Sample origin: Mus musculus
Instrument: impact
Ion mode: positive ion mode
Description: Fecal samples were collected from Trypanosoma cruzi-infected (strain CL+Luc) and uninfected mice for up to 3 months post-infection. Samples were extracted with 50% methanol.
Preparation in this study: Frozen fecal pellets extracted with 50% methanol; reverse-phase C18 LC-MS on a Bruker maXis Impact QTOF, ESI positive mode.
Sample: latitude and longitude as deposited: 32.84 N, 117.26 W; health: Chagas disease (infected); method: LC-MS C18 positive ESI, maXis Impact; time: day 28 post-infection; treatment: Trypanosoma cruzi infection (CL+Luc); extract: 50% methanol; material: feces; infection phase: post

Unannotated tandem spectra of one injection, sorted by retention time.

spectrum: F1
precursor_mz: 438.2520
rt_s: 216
mass_to_charge: [86.1014,119.0534,120.0855,147.0479,148.0517,201.0587,203.1209,204.1054,205.1085,221.1324,256.0640,274.1944,275.1790,291.0674,292.2054,293.2079,323.0939,422.1635]
I: [5,7,5,100,10,13,5,68,10,6,7,5,18,4,42,10,16,5]

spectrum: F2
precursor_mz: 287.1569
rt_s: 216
mass_to_charge: [92.0528,107.0905,108.0482,110.0770,120.0857,130.0201,130.0713,131.0938,133.1052,145.1051,147.0838,156.0157,158.0620,158.1073,175.1127,215.1285,216.1283,285.1619]
I: [9,6,18,6,4,7,5,8,4,8,7,23,6,5,9,100,8,5]

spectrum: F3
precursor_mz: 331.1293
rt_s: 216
mass_to_charge: [86.1014,110.0755,120.0857,121.0696,123.0478,136.0789,149.0638,150.0623,151.0550,152.0752,161.0639,170.0855,178.1415,249.0916,251.1547,259.1224,280.0717,295.0988]
I: [20,41,41,15,48,8,100,8,9,56,45,21,11,9,14,10,9,8]

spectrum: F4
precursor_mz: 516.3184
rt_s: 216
mass_to_charge: [86.1014,116.0749,120.0853,129.1059,136.0797,146.0842,159.0951,159.1176,187.1127,205.0887,211.1483,215.1423,229.1221,229.1587,239.1426,259.1678,263.1436,287.1653]
I: [65,43,56,27,22,100,22,21,20,38,63,65,21,63,24,87,35,36]

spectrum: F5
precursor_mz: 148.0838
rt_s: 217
mass_to_charge: [77.0442,79.0592,91.0586,94.0702,95.0535,103.0589,104.0600,105.0492,106.0694,107.0719,117.0606,118.0690,119.0764,120.0851,130.0691,131.0707]
I: [4,5,6,15,9,47,5,14,100,7,4,9,4,15,72,6]

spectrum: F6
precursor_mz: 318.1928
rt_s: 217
mass_to_charge: [86.1012,110.0760,120.0845,123.0484,130.0694,132.0851,136.0428,142.0681,144.0849,159.0956,160.0987,170.0637,301.1571]
I: [4,4,4,6,20,41,7,7,43,100,10,18,7]

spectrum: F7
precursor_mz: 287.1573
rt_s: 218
mass_to_charge: [215.1284,216.1306,222.0237]
I: [100,12,4]

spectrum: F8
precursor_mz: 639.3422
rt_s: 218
mass_to_charge: [116.0749,120.0855,215.1428,218.1064,236.1167,263.1416,265.1569,279.1366,293.1531,295.1682,313.1795,323.1627,331.1884,341.1741,349.1994,359.1842,440.2192,470.2299]
I: [33,28,19,24,38,100,27,27,29,49,57,43,46,37,24,22,19,20]

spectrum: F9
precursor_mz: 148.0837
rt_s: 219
mass_to_charge: [77.0439,94.0700,95.0547,103.0584,104.0567,105.0482,106.0695,107.0723,118.0689,120.0857,130.0691,131.0718]
I: [5,17,5,46,6,15,100,9,5,14,70,8]

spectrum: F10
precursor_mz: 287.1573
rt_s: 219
mass_to_charge: [215.1285,216.1315]
I: [100,8]

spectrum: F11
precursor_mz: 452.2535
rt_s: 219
mass_to_charge: [86.1005,100.0802,110.0753,120.0849,126.0958,136.0770,146.0853,147.0876,156.0693,166.0899,180.1070,213.1644,229.1571,233.1692,239.1777,241.1558,259.1693,260.1731]
I: [15,31,5,23,5,5,100,10,9,7,8,9,5,5,7,5,20,4]

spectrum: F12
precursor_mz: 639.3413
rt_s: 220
mass_to_charge: [116.0749,120.0850,215.1425,218.1054,236.1160,263.1421,265.1573,279.1364,293.1536,295.1680,313.1782,323.1632,331.1891,341.1740,349.2000,359.1840,377.1933,470.2306]
I: [33,27,21,23,81,100,26,22,22,46,51,33,43,30,44,19,29,18]
